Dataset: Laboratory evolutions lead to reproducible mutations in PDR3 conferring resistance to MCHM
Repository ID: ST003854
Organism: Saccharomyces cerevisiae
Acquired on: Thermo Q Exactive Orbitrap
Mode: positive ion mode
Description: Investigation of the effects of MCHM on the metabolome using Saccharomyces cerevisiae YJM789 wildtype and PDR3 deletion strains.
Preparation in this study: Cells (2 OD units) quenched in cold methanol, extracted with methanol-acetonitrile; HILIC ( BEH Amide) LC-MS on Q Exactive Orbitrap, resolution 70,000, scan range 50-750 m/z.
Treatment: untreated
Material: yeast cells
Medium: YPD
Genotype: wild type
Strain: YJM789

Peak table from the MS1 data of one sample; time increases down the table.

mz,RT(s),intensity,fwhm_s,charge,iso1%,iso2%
259.108,120,7.2e5,6,-,-,-
125.000,120,6.5e5,6,-,-,-
198.053,120,6.5e5,3,-,-,-
616.294,120,6.0e5,3,-,-,-
537.195,120,4.8e5,3,-,-,-
184.074,120,4.8e5,6,-,-,-
270.106,120,4.5e5,4,-,-,-
82.053,120,3.8e5,14,-,-,-
58.066,120,3.7e5,6,-,-,-
362.156,120,3.4e5,10,-,-,-
64.527,120,3.0e5,5,-,-,-
71.074,120,1.8e5,3,-,-,-
230.248,120,1.4e5,7,-,-,-
742.410,121,2.0e6,3,-,-,-
347.193,121,1.4e6,4,-,-,-
170.045,121,1.1e6,4,-,-,-
465.207,121,1.1e6,3,-,-,-
501.268,121,7.4e5,4,-,-,-
227.064,121,6.9e5,4,-,-,-
206.080,121,5.8e5,3,-,-,-
444.209,121,2.8e5,5,-,-,-
457.241,121,2.7e5,9,-,-,-
83.071,121,2.6e5,9,-,-,-
424.102,121,2.5e5,3,-,-,-
417.181,121,2.1e5,5,-,-,-
141.066,121,2.0e5,3,-,-,-
85.068,121,1.6e5,31,-,-,-
103.070,121,1.5e5,28,-,-,-
267.109,122,2.4e6,5,1,13,-
450.199,122,2.0e6,3,-,-,-
198.085,122,1.5e6,3,-,-,-
400.219,122,1.5e6,6,1,23,-
276.156,122,1.4e6,4,-,-,-
514.263,122,1.3e6,3,-,-,-
445.241,122,1.3e6,3,-,-,-
644.326,122,1.2e6,3,-,-,-
735.331,122,1.2e6,5,1,38,-
169.097,122,1.0e6,3,-,-,-
113.071,122,6.5e5,3,-,-,-
322.666,122,5.5e5,3,-,-,-
536.245,122,5.3e5,3,-,-,-
515.247,122,4.2e5,4,-,-,-
495.256,122,2.4e5,6,-,-,-
292.151,122,1.9e5,6,-,-,-
342.091,122,1.9e5,3,-,-,-
323.133,122,1.8e5,7,-,-,-
510.183,122,1.8e5,5,-,-,-
275.135,123,1.5e6,3,-,-,-
377.149,123,1.0e6,4,-,-,-
491.210,123,8.1e5,3,-,-,-
510.218,123,7.8e5,5,-,-,-
104.107,123,7.3e5,10,-,-,-
570.289,123,5.6e5,3,-,-,-
237.091,123,5.6e5,3,-,-,-
231.098,123,4.1e5,3,-,-,-
282.118,123,3.8e5,7,-,-,-
418.193,123,3.6e5,9,-,-,-
363.188,123,1.9e5,4,-,-,-
381.187,123,1.6e5,12,-,-,-
425.215,123,1.5e5,26,-,-,-
390.198,123,1.3e5,12,-,-,-
519.206,123,1.3e6,4,-,-,-
328.174,123,1.2e6,4,2,27,-
673.352,123,1.1e6,3,-,-,-
223.075,123,9.6e5,4,-,-,-
431.214,123,9.5e5,3,-,-,-
298.101,123,9.2e5,4,-,-,-
402.199,123,8.5e5,3,-,-,-
677.324,123,8.3e5,4,1,37,-
416.178,123,5.0e5,3,-,-,-
293.148,123,4.3e5,3,-,-,-
440.227,123,4.0e5,3,-,-,-
452.176,123,3.2e5,3,-,-,-
416.214,123,3.1e5,6,-,-,-
419.177,123,2.7e5,5,-,-,-
469.241,123,2.4e5,4,-,-,-
667.341,123,2.3e5,4,-,-,-
100.076,123,1.9e5,5,-,-,-
463.204,123,1.4e5,4,-,-,-
251.186,123,1.3e5,29,-,-,-
173.056,124,8.0e5,4,-,-,-
495.218,124,7.1e5,3,-,-,-
246.109,124,4.1e5,3,-,-,-
545.257,124,3.6e5,3,-,-,-
435.209,124,1.3e5,6,-,-,-
310.114,125,2.1e6,5,1,11,-
361.172,125,1.3e6,6,1,13,-
556.273,125,1.2e6,3,1,28,-
306.130,125,1.1e6,10,1,16,-
347.156,125,6.7e5,7,-,-,-
245.077,125,4.7e5,2,-,-,-
726.378,125,3.8e5,3,-,-,-
343.172,125,3.5e5,4,-,-,-
292.103,125,2.4e5,4,-,-,-
127.051,125,1.7e5,6,-,-,-
448.204,125,1.4e5,9,-,-,-
431.225,126,2.6e6,3,-,-,-
388.183,126,2.5e6,4,1,15,-
318.130,126,2.5e6,4,-,-,-
234.098,126,1.4e6,4,-,-,-
592.783,126,7.6e5,3,2,66,-
365.113,126,7.2e5,3,-,-,-
606.286,126,5.9e5,2,-,-,-
558.289,126,4.7e5,6,-,-,-
348.140,126,3.0e5,4,-,-,-
268.176,126,2.2e5,36,-,-,-
387.198,126,1.7e5,3,-,-,-
118.050,126,1.1e5,10,-,-,-
141.091,126,1.1e5,21,-,-,-
155.107,126,8.9e4,9,-,-,-
359.156,127,2.1e6,4,-,-,-
376.183,127,1.9e6,3,-,-,-
447.219,127,1.7e6,2,-,-,-
306.094,127,1.0e6,5,-,-,-
501.231,127,9.5e5,4,-,-,-
450.256,127,5.7e5,3,-,-,-
550.119,127,5.4e5,3,-,-,-
331.161,127,5.4e5,11,-,-,-
260.053,127,2.8e5,8,-,-,-
267.101,127,2.6e5,4,-,-,-
720.368,127,2.1e5,4,-,-,-
506.192,127,1.3e6,3,-,-,-
249.072,127,9.7e5,4,-,-,-
496.265,127,6.7e5,4,2,47,-
642.310,127,6.2e5,5,1,36,-
305.146,127,4.1e5,5,-,-,-
387.188,127,3.7e5,4,-,-,-
335.074,127,2.2e5,6,-,-,-
122.081,127,1.5e5,5,-,-,-
401.178,127,1.3e5,3,-,-,-
275.258,127,1.2e5,24,-,-,-
372.347,127,9.2e4,18,-,-,-
315.167,128,1.9e6,3,-,-,-
487.252,128,1.7e6,4,1,20,-
145.061,128,1.7e6,3,-,-,-
164.075,128,1.1e6,3,-,-,-
487.215,128,1.0e6,5,1,21,-
299.172,128,8.8e5,4,-,-,-
474.219,128,7.0e5,3,-,-,-
417.198,128,6.7e5,2,-,-,-
294.112,128,6.7e5,6,-,-,-
404.178,128,5.7e5,3,-,-,-
333.141,128,5.6e5,5,-,-,-
375.151,128,5.2e5,3,-,-,-
278.135,128,5.1e5,5,-,-,-
217.082,128,4.7e5,4,-,-,-
377.167,128,4.6e5,4,-,-,-
334.125,128,3.8e5,3,-,-,-
206.114,128,3.8e5,3,-,-,-
710.347,128,3.3e5,3,-,-,-
225.632,128,2.5e5,3,-,-,-
602.279,129,2.2e6,5,-,-,-
603.282,129,2.0e6,4,1,27,-
705.321,129,1.6e6,3,1,40,-
400.194,129,1.5e6,3,-,-,-
285.167,129,1.3e6,3,-,-,-
385.170,129,7.7e5,4,-,-,-
734.345,129,7.0e5,3,-,-,-
358.172,129,6.6e5,6,-,-,-
625.263,129,5.8e5,5,1,33,-
302.144,129,5.5e5,4,2,26,-
697.352,129,5.3e5,3,-,-,-
641.326,129,5.2e5,3,-,-,-
356.685,129,4.1e5,3,-,-,-
373.172,129,3.5e5,4,-,-,-
360.188,129,2.6e5,12,-,-,-
345.141,129,2.4e5,6,-,-,-
441.333,129,1.8e5,3,-,-,-
114.517,129,1.4e5,22,-,-,-
337.315,129,1.3e5,22,-,-,-
281.080,129,1.2e5,5,-,-,-
134.081,129,1.2e5,22,-,-,-
579.245,130,2.0e6,3,1,25,-
164.092,130,2.0e6,4,-,-,-
422.250,130,1.0e6,3,-,-,-
211.629,130,9.2e5,3,-,-,-
315.077,130,7.5e5,4,-,-,-
319.125,130,6.8e5,6,-,-,-
129.055,130,3.7e5,4,-,-,-
476.199,130,3.0e5,5,-,-,-
83.071,130,2.3e5,26,-,-,-
250.092,130,2.2e5,8,-,-,-
350.156,130,2.1e5,3,-,-,-
389.167,130,1.6e5,6,-,-,-
612.074,130,1.5e5,4,-,-,-
541.261,130,1.5e5,5,-,-,-
83.039,130,1.3e5,16,-,-,-
256.091,130,1.2e5,9,-,-,-
613.295,131,2.4e6,3,1,31,-
266.124,131,2.1e6,3,-,-,-
600.781,131,1.7e6,3,2,54,-
220.082,131,1.6e6,6,-,-,-
238.092,131,1.5e6,6,1,10,-
414.199,131,1.5e6,5,1,14,-
187.072,131,1.2e6,3,-,-,-
511.252,131,9.1e5,4,1,28,-
268.103,131,7.3e5,7,-,-,-
524.776,131,6.0e5,5,2,53,-
436.241,131,5.1e5,3,-,-,-
344.157,131,5.1e5,3,-,-,-
226.080,131,4.9e5,3,-,-,-
403.084,131,3.7e5,3,-,-,-
600.299,131,2.8e5,3,-,-,-
281.161,131,2.1e5,4,-,-,-
97.040,131,2.0e5,37,-,-,-
683.336,131,1.1e5,6,-,-,-
257.161,131,1.2e6,4,-,-,-
391.146,131,1.1e6,4,-,-,-
626.315,131,7.6e5,3,1,31,-
313.661,131,5.4e5,3,-,-,-
507.219,131,5.0e5,5,-,-,-
353.157,131,4.5e5,2,-,-,-
744.354,131,4.4e5,4,-,-,-
297.117,131,4.3e5,3,-,-,-
377.131,131,4.2e5,6,-,-,-
395.168,131,3.8e5,3,-,-,-
295.114,131,3.2e5,12,-,-,-
113.518,131,2.8e5,38,-,-,-
408.369,131,1.3e5,22,-,-,-
202.071,131,1.1e5,3,-,-,-
526.263,132,2.4e6,4,1,24,-
629.290,132,2.1e6,4,1,26,-
372.188,132,1.7e6,6,1,16,-
315.149,132,1.4e6,3,-,-,-
588.263,132,7.1e5,4,-,-,-
650.279,132,5.3e5,3,-,-,-
226.119,132,3.2e5,5,-,-,-
432.209,132,3.2e5,3,-,-,-
233.107,132,2.5e5,5,-,-,-
364.136,132,2.4e5,3,-,-,-
471.220,132,2.1e5,5,-,-,-
384.188,132,1.9e5,6,-,-,-
489.231,132,1.6e5,4,-,-,-
306.191,132,9.1e4,12,-,-,-
72.045,132,8.8e4,6,-,-,-
173.056,133,1.9e6,4,-,-,-
299.082,133,1.8e6,4,2,21,-
486.232,133,1.4e6,4,1,21,-
429.210,133,1.2e6,4,-,-,-
535.237,133,1.1e6,4,-,-,-
613.152,133,5.9e5,3,-,-,-
264.119,133,5.1e5,5,-,-,-
729.342,133,5.0e5,3,-,-,-
152.057,133,4.3e5,5,-,-,-
504.745,133,2.5e5,3,-,-,-
435.173,133,2.4e5,3,-,-,-
500.247,133,2.2e5,3,-,-,-
183.102,133,9.0e4,16,-,-,-
504.262,134,1.5e6,3,2,49,-
519.205,134,1.5e6,4,1,24,-
378.183,134,1.2e6,3,2,32,-
473.236,134,1.1e6,3,-,-,-
336.140,134,9.8e5,3,-,-,-
713.347,134,8.6e5,3,-,-,-
456.209,134,8.3e5,3,-,-,-
501.230,134,5.2e5,3,-,-,-
374.167,134,3.9e5,4,-,-,-
639.310,134,2.9e5,4,-,-,-
560.294,134,2.7e5,2,-,-,-
274.104,134,2.6e5,3,-,-,-
485.359,134,2.5e5,5,-,-,-
515.251,134,2.0e5,4,-,-,-
386.204,134,2.0e5,4,-,-,-
346.172,134,1.5e5,7,-,-,-
578.261,135,2.1e6,3,1,26,-
189.087,135,2.0e6,4,-,-,-
332.157,135,1.2e6,4,-,-,-
305.146,135,7.9e5,4,-,-,-
594.289,135,6.7e5,4,-,-,-
408.234,135,6.5e5,3,-,-,-
618.274,135,6.0e5,3,-,-,-
697.315,135,5.7e5,4,-,-,-
339.128,135,5.6e5,4,-,-,-
272.124,135,5.1e5,3,-,-,-
335.064,135,3.7e5,9,-,-,-
204.621,135,3.6e5,4,-,-,-
210.124,135,3.4e5,3,-,-,-
245.161,135,3.3e5,4,-,-,-
612.300,135,3.2e5,4,-,-,-
296.098,135,2.9e5,14,-,-,-
61.042,135,2.6e5,6,-,-,-
565.223,135,2.5e5,3,-,-,-
349.161,135,1.8e5,3,-,-,-
531.223,135,1.2e5,4,-,-,-
403.232,135,8.4e4,10,-,-,-
304.300,135,8.4e4,6,-,-,-
542.258,135,2.2e6,4,1,22,-
367.136,135,1.8e6,4,-,-,-
258.156,135,1.8e6,6,1,13,-
278.099,135,1.2e6,4,-,-,-
492.194,135,1.1e6,3,-,-,-
608.778,135,9.4e5,3,2,51,-
503.210,135,6.3e5,5,1,19,-
331.162,135,6.1e5,4,-,-,-
345.221,135,5.9e5,4,2,48,-
260.125,135,4.2e5,3,-,-,-
309.130,135,3.5e5,4,-,-,-
602.261,135,3.3e5,2,-,-,-
296.161,135,2.6e5,4,-,-,-
490.215,135,2.6e5,4,-,-,-
454.278,135,2.3e5,6,-,-,-
255.145,135,2.2e5,6,-,-,-
129.582,135,2.0e5,5,-,-,-
410.165,135,1.9e5,3,-,-,-
234.957,135,1.9e5,24,-,-,-
329.219,135,1.8e5,5,-,-,-
275.974,135,1.1e5,22,-,-,-
402.199,136,2.2e6,3,-,-,-
388.183,136,2.0e6,4,1,16,-
261.120,136,2.0e6,6,1,10,-
532.773,136,1.6e6,3,2,50,-
486.727,136,5.7e5,3,-,-,-
600.262,136,5.3e5,4,-,-,-
349.136,136,4.8e5,5,-,-,-
458.188,136,4.8e5,3,-,-,-
459.220,136,4.5e5,3,-,-,-
415.194,136,4.1e5,4,-,-,-
559.286,136,3.9e5,3,2,50,-
61.042,136,3.7e5,11,-,-,-
407.701,136,2.9e5,3,-,-,-
61.048,136,1.7e5,6,-,-,-
173.021,136,1.6e5,23,-,-,-
322.125,136,1.5e5,4,-,-,-
521.221,137,1.4e6,3,-,-,-
669.321,137,1.3e6,3,1,31,-
599.279,137,9.6e5,3,-,-,-
445.205,137,9.5e5,4,-,-,-
277.140,137,8.3e5,5,-,-,-
259.129,137,6.1e5,5,-,-,-
348.071,137,5.1e5,23,-,-,-
329.194,137,5.1e5,4,-,-,-
434.152,137,4.0e5,6,-,-,-
671.300,137,3.7e5,4,-,-,-
691.303,137,3.6e5,3,-,-,-
506.242,137,3.2e5,3,-,-,-
596.229,137,3.1e5,6,-,-,-
576.253,137,2.8e5,6,-,-,-
185.077,137,2.7e5,12,-,-,-
512.743,137,2.4e5,3,-,-,-
220.093,138,2.4e6,3,-,-,-
575.286,138,1.1e6,3,-,-,-
303.130,138,1.1e6,3,-,-,-
515.222,138,7.8e5,3,-,-,-
454.728,138,7.6e5,3,2,49,-
530.258,138,5.1e5,3,-,-,-
251.626,138,4.3e5,5,-,-,-
291.130,138,4.3e5,10,-,-,-
335.156,138,3.7e5,4,-,-,-
523.214,138,3.7e5,3,-,-,-
586.280,138,3.2e5,5,-,-,-
418.194,138,2.5e5,4,-,-,-
338.058,138,1.6e5,9,-,-,-
364.066,138,1.4e5,18,-,-,-
295.074,139,2.4e6,4,2,20,-
305.110,139,9.3e5,3,-,-,-
247.104,139,8.2e5,4,-,-,-
502.245,139,7.2e5,5,1,29,-
731.853,139,6.5e5,3,2,107,-
517.226,139,6.4e5,7,-,-,-
589.143,139,5.4e5,5,-,-,-
740.366,139,3.7e5,3,-,-,-
604.258,139,3.5e5,3,-,-,-
572.267,139,2.4e5,4,-,-,-
239.149,139,1.9e5,35,-,-,-
330.060,139,1.1e5,6,-,-,-
230.248,139,8.2e4,12,-,-,-
90.508,139,8.0e4,4,-,-,-
568.273,139,2.6e6,4,1,25,5
696.332,139,2.4e6,3,1,31,6
348.670,139,2.1e6,3,2,33,-
573.252,139,1.9e6,3,-,-,-
170.066,139,1.3e6,4,-,-,-
213.582,139,1.1e6,4,-,-,-
404.178,139,1.1e6,3,-,-,-
136.062,139,8.0e5,4,-,-,-
284.640,139,7.9e5,4,2,24,-
194.066,139,7.2e5,4,-,-,-
287.077,139,7.1e5,3,-,-,-
714.343,139,4.0e5,3,-,-,-
392.186,139,3.7e5,2,-,-,-
655.305,139,3.3e5,3,-,-,-
252.171,139,1.6e5,4,-,-,-
206.056,139,1.2e5,9,-,-,-
629.290,140,2.3e6,4,1,28,-
393.144,140,1.7e6,3,-,-,-
715.832,140,7.5e5,4,2,56,-
315.149,140,4.3e5,4,-,-,-
326.052,140,3.3e5,6,-,-,-
630.271,140,3.0e5,3,-,-,-
651.271,140,2.7e5,3,-,-,-
231.145,140,2.2e5,3,-,-,-
100.076,140,8.9e4,6,-,-,-
117.074,140,8.7e4,7,-,-,-
162.076,141,2.6e6,4,-,-,-
333.141,141,2.4e6,3,-,-,-
687.295,141,1.9e6,5,1,34,-
575.251,141,1.5e6,3,-,-,-
567.284,141,1.3e6,3,2,52,-
522.187,141,1.1e6,4,-,-,-
305.646,141,9.9e5,4,2,26,-
